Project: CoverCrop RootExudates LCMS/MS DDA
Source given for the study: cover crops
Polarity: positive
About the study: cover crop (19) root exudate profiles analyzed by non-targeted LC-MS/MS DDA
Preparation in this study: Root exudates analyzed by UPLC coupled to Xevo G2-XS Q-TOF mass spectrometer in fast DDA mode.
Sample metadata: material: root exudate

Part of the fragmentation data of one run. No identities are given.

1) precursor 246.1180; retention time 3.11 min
m/z (Th),I(rel)
164.073,100
146.062,53
164.067,47
147.054,29
118.076,28
167.085,24
118.059,24
119.071,19
111.048,17
205.083,17
115.060,15
144.048,14
96.090,13
112.113,13
120.049,13
117.075,12
105.040,12
165.064,11
165.072,11
229.141,11
185.074,11
201.044,11
148.072,11
205.105,11
156.083,10
165.084,10
203.089,10
204.119,10
114.090,9
121.089,9
118.054,9
184.088,9
93.001,8
107.971,8
152.067,8
114.980,8

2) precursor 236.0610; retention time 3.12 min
m/z (Th),I(rel)
155.119,100
131.060,39
95.088,13
104.053,11
155.082,9
138.090,7
153.066,6
190.126,5
132.073,5
104.047,5
154.084,4
95.092,4
146.103,4
154.100,4
130.051,4
93.073,4
159.071,3
162.134,3
96.051,3
154.054,3
199.088,3
109.077,3
133.031,3
165.147,3
141.050,3
83.061,3
137.105,3
145.050,3
132.051,3
194.130,3
103.043,2
118.069,2
147.077,2
147.105,2
150.971,2
147.067,2

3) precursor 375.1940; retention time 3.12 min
m/z (Th),I(rel)
234.151,100
151.082,16
98.095,14
357.138,13
152.077,11
205.102,10
288.052,9
312.191,9
261.149,8
277.072,8
299.063,8
152.068,8
240.068,7
331.135,7
115.073,7
153.069,7
293.113,7
115.060,7
130.085,7
215.112,7
235.151,7
99.109,6
357.195,6
176.153,6
246.139,6
301.247,6
127.052,6
222.115,6
166.085,5
161.049,5
165.022,5
169.075,5
208.101,5
215.093,5
185.054,5
249.141,5

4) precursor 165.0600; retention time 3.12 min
m/z (Th),I(rel)
119.077,100
93.060,93
81.071,76
83.062,70
91.046,66
147.052,66
91.060,64
109.065,61
115.049,61
91.053,55
125.048,47
106.071,46
125.013,44
91.019,42
65.041,41
132.064,41
150.117,41
103.055,37
136.073,37
118.054,36
119.088,36
120.083,36
121.087,34
124.086,34
150.054,34
122.058,32
147.062,32
149.019,32
121.024,31
122.072,31
123.064,31
137.091,31
139.050,31
148.040,31

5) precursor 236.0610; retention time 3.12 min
m/z (Th),I(rel)
155.117,100
131.058,27
155.126,25
95.088,20
155.086,17
138.095,12
104.054,10
219.031,8
112.081,8
55.057,7
136.041,7
130.053,7
145.052,6
131.069,6
137.074,6
154.073,6
139.050,6
67.060,5
159.076,5
110.060,5
190.091,5
96.967,5
162.132,5
105.044,5
136.893,5
134.102,4
136.117,4
138.082,4
121.087,4
164.098,4
77.037,4
78.033,4
123.063,4
148.040,4
73.028,4
130.040,4

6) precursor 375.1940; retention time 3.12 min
m/z (Th),I(rel)
234.150,100
152.069,31
152.076,28
213.134,17
98.096,14
213.124,11
331.236,10
333.105,9
358.174,9
287.254,9
236.187,9
294.103,8
375.196,7
335.156,6
358.205,6
236.124,6
149.031,6
205.142,6
217.101,6
276.131,6
152.086,6
204.159,6
329.124,6
357.118,6
127.115,5
217.061,5
319.137,5
358.140,5
229.887,5
149.139,5
249.086,5
253.986,5
91.054,5
203.975,5
281.043,4
214.085,4

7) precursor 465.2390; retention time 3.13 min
m/z (Th),I(rel)
393.249,100
405.251,27
295.191,27
341.095,21
393.208,21
379.233,18
449.249,17
360.191,16
363.685,15
448.173,13
289.104,12
314.202,12
143.126,11
170.088,11
278.128,11
274.179,11
350.158,10
447.196,10
115.092,9
236.030,9
278.145,9
287.026,9
298.194,9
337.944,9
345.148,9
292.168,9
261.133,9
336.199,9
352.146,9
423.150,9
436.097,9
220.971,8
247.045,8
82.064,8
157.055,8
293.162,8

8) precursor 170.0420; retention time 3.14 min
m/z (Th),I(rel)
115.058,100
115.052,72
141.057,29
116.055,23
142.066,17
116.062,13
88.981,10
143.062,10
128.049,9
116.046,9
93.064,9
89.039,8
88.989,7
109.024,7
117.060,7
144.080,7
142.075,6
155.074,6
60.985,6
82.979,6
141.040,5
112.018,5
116.071,5
149.017,5
151.062,5
130.061,5
152.064,5
155.065,5
156.063,5
143.048,5
72.936,4
110.979,4
127.050,4
128.065,4
144.072,4
157.033,4

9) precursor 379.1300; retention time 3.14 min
m/z (Th),I(rel)
361.143,100
362.164,52
266.181,50
167.090,39
207.085,28
361.163,28
193.100,26
231.132,25
298.043,23
293.056,21
157.056,20
297.107,18
362.153,18
272.098,18
232.098,17
230.083,16
287.157,16
333.161,16
337.217,16
245.101,16
173.098,15
177.061,15
185.062,15
236.128,15
135.050,14
303.146,14
344.274,14
362.113,14
251.073,13
260.095,13
333.091,13
155.119,13
193.063,13
304.109,13
85.034,12
158.078,12

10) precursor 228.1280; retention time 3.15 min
m/z (Th),I(rel)
112.115,100
167.090,68
152.064,44
165.071,40
83.085,34
79.060,24
211.085,23
128.060,22
126.134,22
152.074,22
183.095,22
112.106,20
83.091,19
115.055,19
166.083,16
151.058,14
98.096,13
196.105,13
81.068,13
172.076,13
200.071,13
111.078,12
118.064,12
135.050,12
157.069,12
168.945,12
127.075,11
183.079,11
108.081,11
157.061,11
130.074,11
84.048,10
124.079,10
144.061,10
81.077,10
105.068,10

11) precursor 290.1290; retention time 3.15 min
m/z (Th),I(rel)
112.111,100
147.047,48
98.099,36
272.185,32
127.095,21
209.102,19
190.059,17
208.098,16
157.086,16
243.099,16
134.062,15
147.054,15
82.076,15
81.072,14
147.040,14
185.052,14
120.080,13
162.952,13
81.033,12
123.078,12
163.077,11
210.078,11
110.063,11
201.116,11
173.096,11
193.137,11
210.103,10
242.113,10
273.098,10
79.059,10
99.007,10
191.087,10
158.080,9
157.098,8
162.942,8
110.075,8

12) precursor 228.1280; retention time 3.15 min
m/z (Th),I(rel)
165.071,100
167.087,89
152.062,67
129.072,60
115.055,34
166.078,27
157.067,26
112.113,26
129.078,24
112.942,23
83.085,21
128.060,21
211.084,21
152.113,18
100.959,16
151.055,15
112.119,14
170.068,13
146.079,13
155.089,12
126.123,12
159.042,11
151.081,11
153.074,11
130.062,10
139.037,10
196.119,10
129.057,9
153.064,9
85.072,9
126.134,8
119.058,8
144.929,8
164.105,8
127.056,8
107.090,8
